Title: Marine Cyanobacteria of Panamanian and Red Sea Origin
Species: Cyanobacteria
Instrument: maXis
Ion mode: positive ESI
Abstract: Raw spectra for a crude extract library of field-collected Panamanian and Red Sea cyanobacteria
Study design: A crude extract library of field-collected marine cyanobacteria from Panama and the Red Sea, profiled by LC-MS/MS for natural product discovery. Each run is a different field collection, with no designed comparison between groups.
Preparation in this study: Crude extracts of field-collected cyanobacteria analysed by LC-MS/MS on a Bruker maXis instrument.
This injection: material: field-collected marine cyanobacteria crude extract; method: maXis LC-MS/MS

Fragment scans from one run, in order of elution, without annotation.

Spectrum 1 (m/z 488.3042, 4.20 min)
[488.2981, 100];
[412.2824, 9];
[470.2875, 8];
[413.2700, 8];
[430.2947, 5];
[485.7894, 4];
[471.2901, 4];
[476.2854, 3];
[486.7976, 3];
[486.2542, 3];
[485.2010, 2];
[145.1023, 2];
[183.1194, 2];
[485.2876, 2];
[431.2966, 2];
[227.1436, 2];
[466.3155, 2];
[449.3140, 2]

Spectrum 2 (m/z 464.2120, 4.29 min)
[270.1248, 100];
[464.2069, 93];
[412.2867, 36];
[195.0927, 33];
[271.1273, 27];
[371.1577, 22];
[313.1475, 22];
[430.2929, 21];
[220.0865, 18];
[431.3058, 14];
[159.1172, 13];
[213.1217, 12];
[119.0600, 12];
[337.2492, 12];
[237.1658, 12];
[319.2408, 11];
[372.1573, 11];
[212.1163, 10]

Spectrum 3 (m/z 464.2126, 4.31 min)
[270.1253, 100];
[464.2078, 69];
[412.2844, 28];
[271.1275, 21];
[213.1640, 20];
[371.1475, 20];
[313.1445, 18];
[212.1172, 17];
[209.1369, 16];
[337.2554, 15];
[195.0901, 15];
[413.2887, 13];
[227.1439, 13];
[241.1932, 10];
[445.9884, 10];
[430.2961, 10];
[293.2305, 9];
[346.1467, 9]

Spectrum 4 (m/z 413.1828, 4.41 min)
[413.1793, 100];
[309.1270, 17];
[119.0844, 14];
[213.0705, 10];
[209.0822, 8];
[181.0881, 7];
[223.0946, 7];
[340.1179, 7];
[310.1368, 6];
[133.1005, 5];
[370.2077, 5];
[117.0779, 5];
[161.1325, 5];
[195.0883, 4];
[193.0796, 4];
[171.0111, 3];
[249.1196, 3];
[227.0989, 3]

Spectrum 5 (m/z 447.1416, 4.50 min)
[306.0581, 100];
[142.0850, 62];
[307.0626, 37];
[320.0714, 29];
[447.1422, 20];
[308.0565, 15];
[246.0846, 11];
[278.0572, 11];
[259.0973, 10];
[111.0607, 9];
[273.0826, 9];
[288.0996, 9];
[107.0833, 8];
[115.0914, 8];
[253.1109, 7];
[263.1081, 7];
[128.0550, 7];
[221.0801, 7]

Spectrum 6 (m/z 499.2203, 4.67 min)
[499.2175, 100];
[313.1207, 18];
[213.0761, 16];
[223.0909, 14];
[309.1308, 13];
[209.0771, 11];
[299.1083, 9];
[395.1721, 8];
[308.0905, 6];
[301.1139, 5];
[310.1292, 5];
[195.0579, 4];
[295.1121, 4];
[349.1003, 4];
[478.2256, 4];
[391.2188, 4];
[292.9973, 4];
[284.1527, 4]

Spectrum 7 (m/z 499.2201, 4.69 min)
[499.2145, 100];
[309.1256, 20];
[209.0774, 14];
[395.1744, 12];
[295.1078, 11];
[314.1265, 9];
[213.0711, 8];
[223.0913, 7];
[195.0681, 7];
[313.1271, 6];
[296.1146, 6];
[165.0589, 5];
[149.1015, 5];
[299.1102, 5];
[491.2818, 5];
[139.1233, 5];
[252.1594, 5];
[295.2205, 5]

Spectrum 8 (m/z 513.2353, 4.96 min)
[513.2310, 100];
[213.0707, 12];
[323.1441, 12];
[409.1946, 11];
[313.1264, 11];
[209.0764, 11];
[309.1336, 11];
[223.0935, 10];
[324.1453, 7];
[227.0940, 7];
[325.1421, 6];
[296.1182, 5];
[314.0708, 5];
[362.1169, 5];
[357.1837, 5];
[224.0909, 5];
[237.1979, 5];
[465.0951, 5]

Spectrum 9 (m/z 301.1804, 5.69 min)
[301.1766, 100];
[183.1199, 13];
[131.0812, 9];
[161.0982, 9];
[173.1283, 8];
[145.0963, 8];
[299.1449, 8];
[297.1039, 7];
[171.1202, 7];
[255.2188, 7];
[261.0775, 7];
[173.1005, 7];
[219.0812, 7];
[129.0710, 6];
[146.8995, 6];
[272.1421, 6];
[279.0959, 6];
[174.1347, 6]

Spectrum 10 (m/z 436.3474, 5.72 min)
[436.3432, 100];
[195.1373, 11];
[167.1439, 11];
[177.1296, 10];
[121.1020, 10];
[109.1012, 9];
[418.3300, 9];
[207.1737, 9];
[224.1994, 8];
[149.1329, 7];
[242.2119, 6];
[139.1126, 5];
[189.1633, 4];
[165.0921, 4];
[119.0825, 4];
[95.0838, 4];
[137.0943, 4];
[107.0863, 3]

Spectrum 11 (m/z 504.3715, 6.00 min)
[504.3663, 100];
[502.3527, 7];
[245.9824, 3];
[354.0329, 3];
[458.3151, 3];
[429.4141, 3];
[476.3361, 3];
[351.2357, 3];
[495.1241, 3];
[211.0917, 2]

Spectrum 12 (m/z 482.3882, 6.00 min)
[464.3745, 100];
[465.3746, 44];
[482.3815, 37];
[177.1282, 16];
[135.1124, 13];
[195.1389, 12];
[189.1583, 11];
[167.1433, 11];
[418.3321, 10];
[466.3771, 9];
[419.3365, 9];
[207.1746, 9];
[436.3407, 9];
[178.1346, 8];
[270.2397, 8];
[241.1498, 7];
[459.8041, 7];
[109.1018, 6]

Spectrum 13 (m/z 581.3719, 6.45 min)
[581.3668, 100];
[299.1563, 8];
[133.9644, 6];
[389.2261, 6];
[442.4272, 6];
[171.0562, 5];
[347.1686, 5];
[295.1066, 5];
[303.1678, 5];
[469.2461, 4];
[286.0958, 4]

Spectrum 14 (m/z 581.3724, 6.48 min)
[581.3654, 100];
[506.4821, 8];
[373.0711, 7];
[121.0620, 7];
[451.1880, 6];
[127.0337, 5]

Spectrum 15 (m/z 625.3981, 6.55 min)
[625.3906, 100];
[99.0846, 9];
[371.1682, 9];
[539.8948, 8];
[622.4489, 8];
[156.0790, 8];
[527.0337, 7];
[217.1211, 6];
[313.1234, 5]

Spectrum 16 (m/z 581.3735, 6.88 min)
[581.3663, 100];
[155.0659, 3];
[170.0879, 3];
[183.0963, 2];
[480.3165, 2];
[331.1770, 2];
[156.0751, 1];
[243.1209, 1];
[214.1168, 1]

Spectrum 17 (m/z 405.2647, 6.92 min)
[405.2597, 100];
[403.2804, 8];
[127.1095, 6];
[317.1830, 5];
[293.1394, 5]

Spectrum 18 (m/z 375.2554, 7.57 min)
[375.2501, 100];
[334.2344, 12];
[353.1977, 9];
[120.0881, 8];
[358.6509, 8];
[337.0509, 7];
[342.2335, 7];
[345.1055, 7];
[171.1180, 7];
[333.2319, 6];
[335.1927, 6];
[373.1903, 5];
[313.1781, 5]

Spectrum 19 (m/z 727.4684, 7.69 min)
[727.4583, 100];
[375.2508, 13];
[723.4990, 10];
[337.1568, 6];
[376.2539, 6];
[244.1333, 6];
[421.2434, 4];
[309.1407, 4];
[725.3013, 4]

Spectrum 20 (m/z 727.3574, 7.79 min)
[727.3497, 100];
[375.2509, 26];
[323.1498, 24];
[337.1653, 20];
[423.1961, 20];
[309.1316, 17];
[223.0954, 16];
[376.2502, 16];
[209.0783, 13];
[413.1722, 12];
[327.1455, 12];
[310.1284, 11];
[437.2160, 11];
[428.1998, 11];
[424.2049, 10];
[409.1794, 10];
[319.2261, 9];
[427.1826, 9]

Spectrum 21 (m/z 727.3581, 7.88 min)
[375.2507, 100];
[727.3481, 45];
[323.1455, 24];
[376.2519, 22];
[409.1805, 22];
[309.1255, 20];
[423.1933, 20];
[513.2302, 17];
[509.2274, 17];
[295.1129, 12];
[395.1750, 12];
[610.2955, 11];
[413.1795, 10];
[223.0870, 10];
[209.0790, 10];
[427.1910, 10];
[419.1803, 9];
[613.2925, 9]

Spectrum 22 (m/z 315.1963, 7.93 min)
[315.1940, 100];
[183.1386, 8];
[259.1487, 8];
[133.0819, 7];
[203.1026, 7];
[257.1420, 7];
[313.2336, 7];
[195.1179, 5]

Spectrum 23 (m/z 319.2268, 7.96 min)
[319.2220, 100];
[201.1658, 8];
[292.0614, 7];
[168.1083, 7];
[135.1165, 6];
[107.0839, 5];
[123.1173, 5];
[155.0755, 5]

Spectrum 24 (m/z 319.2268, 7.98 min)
[163.1443, 100];
[131.0865, 81];
[161.1298, 79];
[203.0935, 77];
[175.0662, 68];
[273.2560, 63];
[141.0714, 58];
[175.1481, 58];
[317.2132, 53];
[299.1958, 42]

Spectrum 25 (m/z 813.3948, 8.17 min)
[813.3879, 100];
[409.1839, 28];
[509.2324, 26];
[309.1328, 24];
[413.1776, 22];
[323.1465, 21];
[223.0949, 20];
[423.1974, 18];
[523.2497, 17];
[337.1610, 16];
[599.2680, 15];
[709.3442, 13];
[313.1259, 12];
[609.2838, 11];
[613.2874, 10];
[237.1112, 10];
[295.1145, 10];
[213.0752, 9]

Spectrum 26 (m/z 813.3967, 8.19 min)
[813.3858, 100];
[309.1316, 21];
[409.1805, 21];
[323.1493, 18];
[395.1646, 17];
[609.2815, 17];
[523.2601, 15];
[509.2370, 14];
[613.2796, 13];
[209.0753, 12];
[423.2004, 12];
[709.3417, 11];
[337.1623, 11];
[599.2576, 11];
[413.1786, 9];
[327.1408, 9];
[399.1657, 8];
[495.2136, 8]

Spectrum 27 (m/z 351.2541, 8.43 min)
[351.2513, 100];
[349.1817, 12];
[151.0971, 8];
[330.2073, 6];
[309.2290, 5];
[293.1865, 5];
[348.7349, 5];
[333.7257, 5];
[52.9009, 5];
[176.1274, 5];
[102.9504, 5];
[287.1271, 5];
[229.1332, 4];
[311.1846, 4];
[275.1928, 3];
[334.2386, 3]

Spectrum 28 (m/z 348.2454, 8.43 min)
[348.2418, 100];
[329.2009, 28];
[237.2225, 26];
[329.2625, 26];
[131.0010, 24];
[311.1971, 24];
[173.0486, 19];
[203.1765, 19];
[137.1311, 18];
[291.1594, 16];
[346.2356, 16];
[293.1772, 15];
[133.0991, 15];
[109.1004, 14];
[230.1337, 13];
[311.2528, 13]

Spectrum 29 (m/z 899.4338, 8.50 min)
[899.4216, 100];
[495.2177, 23];
[409.1841, 22];
[499.2185, 22];
[309.1304, 21];
[323.1455, 21];
[513.2399, 13];
[423.1955, 12];
[509.2396, 12];
[599.2614, 11];
[424.2055, 11];
[413.1689, 10];
[295.1126, 10];
[500.2145, 10];
[523.2516, 9];
[414.1925, 9];
[310.1364, 8];
[209.0818, 8]

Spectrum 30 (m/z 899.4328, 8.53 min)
[899.4221, 100];
[595.2629, 31];
[599.2622, 23];
[409.1873, 21];
[309.1287, 19];
[609.2820, 18];
[499.2184, 17];
[509.2294, 16];
[395.1693, 15];
[495.2128, 15];
[585.2461, 13];
[696.3386, 13];
[523.2553, 13];
[223.0950, 12];
[613.2912, 12];
[423.1979, 11];
[513.2260, 11];
[209.0803, 11]

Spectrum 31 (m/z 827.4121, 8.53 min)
[827.4009, 100];
[323.1456, 45];
[723.3591, 23];
[223.0936, 20];
[624.3010, 20];
[409.1830, 18];
[523.2518, 17];
[437.2123, 16];
[337.1598, 16];
[309.1349, 13];
[423.1934, 12];
[327.1385, 12];
[513.2286, 11];
[413.1794, 11];
[613.2856, 10];
[427.1954, 10];
[227.0896, 9];
[537.2740, 9]

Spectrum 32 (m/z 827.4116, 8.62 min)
[827.4002, 100];
[309.1316, 35];
[613.2820, 21];
[409.1942, 19];
[323.1476, 18];
[495.2177, 16];
[423.1981, 16];
[337.1660, 16];
[709.3414, 14];
[523.2578, 13];
[509.2348, 12];
[513.2424, 12];
[609.2827, 10];
[441.2098, 9];
[295.1164, 8];
[395.2094, 8];
[537.2658, 7];
[209.0817, 7]

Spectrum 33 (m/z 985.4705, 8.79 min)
[985.4612, 100];
[509.2364, 20];
[599.2524, 19];
[395.1807, 19];
[399.1629, 18];
[595.2799, 17];
[695.3250, 17];
[323.1469, 12];
[881.4069, 12];
[413.1770, 12];
[313.1192, 11];
[409.1785, 11];
[609.2924, 10];
[510.2434, 10];
[342.1225, 9];
[613.2813, 8];
[295.1151, 8];
[300.1198, 8]

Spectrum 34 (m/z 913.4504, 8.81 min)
[913.4404, 100];
[613.2790, 21];
[309.1284, 20];
[423.2008, 19];
[323.1472, 16];
[523.2480, 15];
[509.2267, 13];
[413.1783, 11];
[810.3989, 11];
[809.3914, 11];
[709.3461, 10];
[623.3038, 10];
[610.2861, 10];
[609.2837, 9];
[723.3644, 9];
[409.1841, 8];
[410.1848, 8];
[595.2614, 8]

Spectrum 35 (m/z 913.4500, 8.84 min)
[913.4386, 100];
[323.1469, 26];
[409.1851, 21];
[609.2897, 21];
[623.3076, 17];
[337.1547, 17];
[513.2346, 16];
[423.1978, 13];
[710.3422, 13];
[509.2335, 13];
[639.2858, 13];
[599.2626, 12];
[424.2092, 12];
[700.3320, 12];
[309.1339, 11];
[495.2126, 11];
[310.1354, 11];
[799.3712, 10]

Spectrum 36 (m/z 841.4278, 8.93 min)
[841.4210, 100];
[423.1996, 16];
[623.2924, 15];
[323.1445, 14];
[441.2107, 14];
[409.1828, 13];
[437.2056, 11];
[627.2752, 11];
[528.2423, 11];
[309.1331, 10];
[337.1567, 9];
[311.1346, 9];
[538.2679, 9];
[537.2596, 9];
[324.1548, 9];
[523.2587, 9];
[427.1917, 8];
[321.1450, 7]

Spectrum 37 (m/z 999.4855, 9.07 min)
[999.4771, 100];
[509.2325, 15];
[523.2534, 14];
[395.1663, 13];
[710.3466, 12];
[696.3330, 11];
[599.2781, 11];
[609.2905, 11];
[709.3425, 11];
[313.1256, 10];
[809.3858, 10];
[795.3640, 9];
[610.2988, 9];
[695.3354, 9];
[423.2014, 8];
[414.1868, 8];
[485.1920, 8];
[699.3112, 8]

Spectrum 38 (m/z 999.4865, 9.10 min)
[999.4785, 100];
[695.3177, 24];
[495.2154, 20];
[585.2466, 13];
[595.2736, 13];
[523.2561, 12];
[509.2338, 11];
[423.1933, 11];
[709.3333, 11];
[309.1333, 10];
[713.3318, 10];
[610.2858, 10];
[510.2368, 9];
[599.2693, 9];
[609.2847, 9];
[685.3129, 9];
[895.4279, 9];
[437.2137, 9]

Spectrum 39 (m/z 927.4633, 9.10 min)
[927.4568, 100];
[423.1964, 21];
[627.2992, 19];
[309.1300, 17];
[537.2607, 16];
[623.3057, 16];
[523.2481, 15];
[509.2403, 14];
[323.1459, 13];
[413.1810, 13];
[513.2258, 12];
[437.2203, 12];
[427.1891, 12];
[223.0956, 12];
[625.3716, 10];
[227.0895, 9];
[727.3511, 9];
[538.4012, 9]

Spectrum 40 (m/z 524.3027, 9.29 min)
[524.2966, 100];
[405.2626, 16];
[412.1833, 11];
[483.3186, 8];
[193.1089, 6];
[313.2362, 6];
[258.1389, 5];
[231.0895, 5];
[191.0504, 5];
[421.3274, 5];
[290.1055, 5];
[507.3975, 4];
[293.1761, 4];
[413.1559, 4];
[504.3257, 4];
[187.0606, 4];
[387.2527, 4];
[123.0813, 4]

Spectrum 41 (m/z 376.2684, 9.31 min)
[376.2647, 100];
[173.1324, 36];
[185.1330, 36];
[311.1898, 16];
[335.2399, 15];
[174.1351, 13];
[159.1153, 9];
[374.2590, 8];
[202.0808, 8];
[186.1580, 7];
[360.1968, 7];
[156.0309, 7];
[172.1118, 6];
[293.1753, 6];
[373.2553, 6];
[143.0828, 6];
[374.3756, 6];
[175.1379, 5]

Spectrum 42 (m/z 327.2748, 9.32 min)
[325.2550, 100];
[327.2717, 59];
[325.1169, 18];
[313.2711, 15];
[121.0985, 12];
[123.1145, 10];
[95.0834, 10];
[111.0859, 10];
[325.1921, 9];
[257.1935, 9];
[206.1182, 9];
[135.1188, 8];
[173.1293, 8];
[109.1020, 8];
[239.2366, 7];
[203.1726, 7];
[325.1644, 7];
[177.1615, 6]

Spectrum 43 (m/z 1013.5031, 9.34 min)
[1013.4922, 100];
[523.2477, 21];
[309.1292, 14];
[423.2021, 14];
[609.2900, 12];
[409.1794, 12];
[323.1466, 11];
[809.3870, 10];
[613.2791, 10];
[623.3064, 10];
[427.1864, 9];
[509.2304, 9];
[223.0908, 7];
[709.3373, 7];
[524.2545, 7];
[909.4287, 6];
[624.3092, 6];
[799.3730, 6]

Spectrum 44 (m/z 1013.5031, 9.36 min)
[337.1630, 100];
[623.3030, 96];
[810.3965, 67];
[709.3253, 64];
[523.2570, 62];
[723.3595, 57];
[524.2573, 48];
[309.1353, 45];
[509.2352, 45];
[423.1993, 44];
[800.3748, 40];
[799.3576, 39];
[628.3297, 38];
[323.1445, 37];
[595.2721, 37];
[661.2575, 37];
[327.1405, 36];
[495.2242, 36]

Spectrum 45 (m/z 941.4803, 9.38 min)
[941.4702, 100];
[437.2155, 31];
[323.1477, 26];
[423.1921, 24];
[537.2638, 17];
[637.3176, 16];
[223.0871, 14];
[438.2198, 11];
[327.1340, 10];
[324.1550, 10];
[337.1638, 9];
[627.3012, 9];
[527.2471, 9];
[537.3911, 8];
[629.3118, 8];
[737.3694, 7];
[837.4239, 7];
[528.2434, 7]

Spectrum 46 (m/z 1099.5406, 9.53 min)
[1099.5281, 100];
[409.1782, 11];
[609.2872, 10];
[709.3472, 10];
[600.2773, 9];
[523.2454, 9];
[896.4280, 8];
[613.2823, 8];
[1095.5817, 8];
[610.2914, 8];
[552.5282, 8];
[567.2289, 8];
[682.4067, 8];
[910.4356, 7];
[800.3815, 7];
[809.3922, 7];
[681.4085, 7];
[695.3225, 7]

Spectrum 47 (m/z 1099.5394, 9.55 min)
[1099.5261, 100];
[509.2336, 16];
[423.1980, 10];
[443.2791, 9];
[709.3427, 9];
[700.3407, 8];
[613.2700, 8];
[723.3555, 7];
[810.3946, 7];
[595.2706, 7];
[527.2396, 7];
[713.3339, 6];
[795.3829, 6];
[419.3487, 6];
[623.2980, 6];
[438.8459, 6];
[695.3252, 6];
[681.4151, 6]

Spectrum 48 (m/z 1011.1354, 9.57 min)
[681.4109, 100];
[682.4133, 68];
[681.9096, 43];
[659.4274, 12];
[660.4417, 12];
[683.4073, 12];
[655.3509, 7];
[684.4034, 7];
[683.9276, 7];
[592.8871, 6];
[682.9191, 6];
[685.4666, 6];
[603.3623, 6];
[661.4369, 6];
[388.2728, 5];
[651.4091, 5];
[349.2663, 5]

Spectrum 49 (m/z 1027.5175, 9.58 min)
[1027.5076, 100];
[423.2006, 15];
[523.2491, 14];
[437.2184, 12];
[681.4107, 11];
[327.1491, 11];
[613.2800, 11];
[609.2805, 10];
[323.1489, 10];
[682.4172, 10];
[527.2422, 10];
[623.3000, 10];
[823.4131, 10];
[713.3268, 10];
[724.3669, 8];
[537.2658, 7];
[513.2164, 7];
[809.4128, 7]

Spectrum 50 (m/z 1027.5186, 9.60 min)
[1027.5065, 100];
[681.4089, 21];
[423.1953, 14];
[613.2834, 13];
[523.2487, 11];
[437.2117, 10];
[637.3167, 10];
[623.3004, 10];
[813.3752, 10];
[627.3004, 9];
[323.1473, 9];
[713.3341, 9];
[537.2783, 8];
[409.1816, 8];
[524.2516, 8];
[723.3467, 8];
[527.2542, 8];
[724.3502, 8]

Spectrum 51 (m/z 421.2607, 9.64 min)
[421.2556, 100];
[153.0552, 12];
[125.0593, 7];
[309.1331, 6];
[135.0437, 5];
[191.1007, 5];
[149.0228, 4];
[403.2572, 4];
[171.1370, 3];
[355.0892, 3];
[157.0959, 3];
[277.0564, 3];
[419.3632, 3];
[268.2166, 3];
[119.0594, 3];
[121.0970, 3];
[379.2966, 2];
[137.0939, 2]

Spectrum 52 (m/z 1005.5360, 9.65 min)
[681.4128, 100];
[682.4154, 36];
[681.9132, 25];
[387.1982, 12];
[527.3138, 10];
[169.0869, 9];
[301.1615, 7];
[315.1766, 7];
[605.3129, 7];
[109.1008, 7];
[589.3508, 6];
[679.4039, 6];
[683.4250, 6];
[581.4030, 6];
[621.3909, 6];
[488.2538, 6];
[592.8928, 6];
[678.9202, 6]

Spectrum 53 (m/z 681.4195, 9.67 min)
[681.4117, 100];
[603.3792, 13];
[527.3145, 11];
[621.3912, 8];
[679.4199, 8];
[528.3099, 7];
[449.2786, 6];
[663.3981, 4];
[604.3744, 4];
[622.3928, 3];
[509.2995, 3];
[664.4150, 3];
[467.2950, 3];
[117.0692, 3];
[326.1814, 2];
[589.3510, 2];
[227.1303, 2];
[261.1673, 2]

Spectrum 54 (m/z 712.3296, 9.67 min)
[712.3224, 100];
[217.0714, 26];
[173.0454, 12];
[230.0737, 11];
[246.0728, 11];
[681.4042, 10];
[275.1095, 10];
[365.1754, 8];
[411.3191, 8];
[682.4180, 8];
[349.2498, 7];
[261.0932, 7];
[235.0817, 7];
[709.4181, 6];
[621.2722, 6];
[187.0621, 6];
[432.3029, 6];
[656.2415, 5]

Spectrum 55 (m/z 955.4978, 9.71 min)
[955.4855, 100];
[537.2638, 28];
[323.1481, 18];
[637.3214, 16];
[737.3705, 16];
[441.2059, 14];
[437.2131, 14];
[423.1987, 13];
[581.3163, 12];
[641.3177, 12];
[438.2244, 11];
[638.3225, 11];
[523.2491, 10];
[837.4339, 10];
[205.1091, 9];
[541.2676, 9];
[445.3362, 9];
[553.2579, 9]

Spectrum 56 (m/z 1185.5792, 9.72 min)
[1185.5645, 100];
[509.2294, 11];
[709.3355, 8];
[302.8939, 8];
[711.3950, 8];
[183.1279, 7];
[610.3113, 7];
[1180.6094, 7];
[481.2086, 6];
[985.4721, 6];
[1183.9967, 6];
[335.2233, 6];
[786.3506, 6];
[819.5973, 5];
[881.4215, 5];
[1071.4880, 5]

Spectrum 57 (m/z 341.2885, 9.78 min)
[339.2708, 100];
[341.2842, 27];
[123.1223, 15];
[153.0539, 13];
[295.3022, 8];
[339.1385, 8];
[310.2104, 7];
[305.1536, 6];
[327.2959, 5]

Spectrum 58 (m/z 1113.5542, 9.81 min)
[1113.5457, 100];
[623.3041, 13];
[609.2820, 11];
[810.3956, 9];
[423.2001, 8];
[409.1841, 8];
[709.3517, 8];
[323.1420, 7];
[795.3684, 7];
[209.0753, 7];
[595.2667, 7];
[627.2902, 7];
[613.2937, 6];
[514.2189, 6];
[424.1987, 6];
[809.3970, 5];
[614.2858, 5];
[695.3192, 5]

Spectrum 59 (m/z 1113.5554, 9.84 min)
[1113.5475, 100];
[527.2503, 10];
[699.3213, 7];
[695.3239, 6];
[995.5054, 5];
[899.4305, 5];
[613.2798, 5];
[1000.4814, 5];
[795.3748, 5];
[413.2134, 5];
[523.2491, 5];
[623.3078, 5];
[609.2940, 4];
[614.2870, 4];
[513.2335, 4];
[509.2310, 4];
[627.2983, 4];
[909.4442, 4]

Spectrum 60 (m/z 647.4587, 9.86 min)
[335.2191, 100];
[336.2228, 27];
[645.3499, 9];
[645.3930, 9];
[645.4676, 8];
[147.9768, 7];
[335.6903, 7];
[337.2386, 7];
[338.2438, 7];
[339.2682, 6];
[179.0809, 6];
[164.0723, 6];
[212.1278, 5];
[309.1425, 5];
[337.1588, 5];
[643.5463, 5];
[307.1827, 5];
[631.4572, 4]

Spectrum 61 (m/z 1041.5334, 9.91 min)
[1041.5184, 100];
[723.3521, 22];
[523.2478, 19];
[537.2711, 17];
[623.2990, 16];
[637.3154, 16];
[423.1968, 15];
[923.4536, 14];
[409.1829, 11];
[727.3472, 11];
[527.2433, 11];
[541.2559, 11];
[827.4008, 10];
[823.4110, 9];
[627.3009, 9];
[624.3016, 7];
[309.1299, 7];
[437.2127, 7]

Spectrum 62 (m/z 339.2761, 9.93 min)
[339.2721, 100];
[337.2527, 28];
[133.1004, 18];
[149.1325, 15];
[289.2880, 12];
[121.0986, 10];
[177.1673, 9];
[97.9280, 9];
[163.1497, 9];
[85.8791, 9];
[323.1442, 8];
[137.1310, 8];
[109.1002, 8];
[147.1208, 7];
[135.1077, 7];
[123.1167, 7];
[151.1520, 6];
[95.0865, 5]

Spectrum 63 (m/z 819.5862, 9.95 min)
[819.5786, 100];
[504.3342, 7];
[568.2883, 6];
[301.1449, 6];
[385.2639, 6];
[817.5496, 5];
[429.2954, 5];
[431.3468, 5];
[418.3099, 4];
[549.2916, 4];
[815.5709, 4];
[399.2765, 4];
[150.1356, 4];
[216.0809, 4];
[382.3168, 4];
[596.1605, 4];
[419.3056, 4];
[479.2533, 4]

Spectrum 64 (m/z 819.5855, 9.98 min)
[819.5780, 100];
[563.3711, 8];
[341.2842, 7];
[493.3398, 7];
[776.5612, 6];
[138.1401, 5];
[419.3936, 5];
[815.5412, 5];
[184.0732, 5];
[449.2339, 5];
[353.2762, 5];
[504.3342, 4];
[816.6213, 4];
[816.5449, 4];
[476.3469, 4];
[817.5586, 4];
[347.2531, 4]

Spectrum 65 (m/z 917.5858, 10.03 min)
[917.5768, 100];
[639.2841, 60];
[579.2538, 53];
[580.2608, 48];
[607.2548, 44];
[565.2441, 37];
[640.2796, 34];
[581.2648, 29];
[885.5502, 26];
[552.2773, 26];
[608.2642, 23];
[503.2511, 23];
[606.2438, 21];
[914.5449, 19];
[537.3887, 18];
[575.2334, 18];
[800.5486, 17];
[465.2387, 17]

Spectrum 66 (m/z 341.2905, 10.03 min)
[341.2875, 100];
[339.2701, 68];
[123.1233, 13];
[109.1002, 11];
[237.1703, 8];
[324.3392, 8];
[278.1798, 7];
[146.1055, 7];
[119.0551, 7];
[121.0988, 7];
[328.2333, 7];
[151.1491, 6];
[95.0823, 5]

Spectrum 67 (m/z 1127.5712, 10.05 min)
[1127.5594, 100];
[723.3498, 8];
[609.2938, 7];
[527.2499, 7];
[623.3002, 7];
[509.2361, 6];
[909.4304, 6];
[727.3450, 6];
[627.2939, 5];
[710.3422, 5];
[641.3162, 5];
[1009.4985, 4];
[713.3324, 4];
[810.3823, 4];
[537.2621, 4];
[809.3987, 4];
[523.2513, 4];
[709.3457, 4]

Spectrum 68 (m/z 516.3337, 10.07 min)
[516.3328, 100];
[202.1235, 31];
[248.1250, 18];
[344.1832, 16];
[499.3810, 16];
[230.1194, 15];
[133.0983, 12];
[266.1382, 11];
[293.1200, 11];
[404.1978, 11];
[121.1105, 11];
[302.2230, 10];
[277.2226, 10];
[213.2721, 9];
[280.1276, 9];
[115.0244, 9];
[514.4194, 9];
[508.3157, 9]

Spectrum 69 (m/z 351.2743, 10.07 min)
[351.2733, 100];
[349.2567, 62];
[149.1310, 10];
[331.3044, 9];
[165.0720, 9];
[236.0358, 8];
[151.1498, 6];
[349.3207, 6];
[261.2610, 6];
[161.1288, 6];
[349.1874, 6];
[331.2178, 5];
[182.0476, 5]

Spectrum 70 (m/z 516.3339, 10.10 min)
[516.3301, 100];
[202.1241, 17];
[456.3132, 15];
[248.1303, 14];
[301.2202, 10];
[404.2047, 10];
[240.2403, 8];
[157.1038, 7];
[475.4030, 7];
[230.1197, 7];
[109.1003, 6];
[239.2365, 6];
[497.3584, 6];
[345.1786, 6];
[385.4695, 5];
[312.2096, 5];
[147.0512, 5];
[175.0561, 5]

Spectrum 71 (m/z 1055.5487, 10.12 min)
[1055.5399, 100];
[641.3135, 18];
[637.3135, 16];
[323.1453, 16];
[737.3738, 15];
[741.3698, 12];
[537.2719, 11];
[541.2645, 11];
[423.1967, 10];
[642.3131, 9];
[738.3839, 9];
[523.2487, 8];
[437.2176, 7];
[838.4305, 7];
[537.3903, 7];
[638.3322, 7];
[837.4108, 7];
[938.4688, 7]

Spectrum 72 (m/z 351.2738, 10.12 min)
[351.2724, 100];
[349.2549, 24];
[109.1032, 11];
[137.1274, 9];
[349.1517, 9];
[123.1140, 8];
[331.3080, 8];
[237.1570, 7];
[349.2057, 7];
[182.0437, 7];
[313.2906, 7];
[312.3007, 6];
[135.1159, 6];
[149.1319, 5];
[215.1511, 4];
[189.1609, 4]

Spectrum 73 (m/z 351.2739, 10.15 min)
[351.2714, 100];
[349.2572, 16];
[135.1203, 9];
[137.1360, 9];
[119.0834, 6];
[133.1000, 5];
[149.1366, 5];
[109.1045, 5];
[205.1954, 5];
[95.0864, 5];
[349.1856, 5];
[275.2680, 4];
[331.3105, 4];
[269.1881, 4];
[163.1461, 3]

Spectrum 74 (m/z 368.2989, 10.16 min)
[368.2954, 100];
[366.2871, 24];
[173.0795, 19];
[355.0728, 16];
[186.0911, 10];
[365.2897, 9];
[366.3305, 8];
[285.0139, 6];
[174.0845, 5];
[149.1330, 5];
[184.0853, 5];
[299.0598, 5];
[268.9896, 4];
[279.2678, 4]
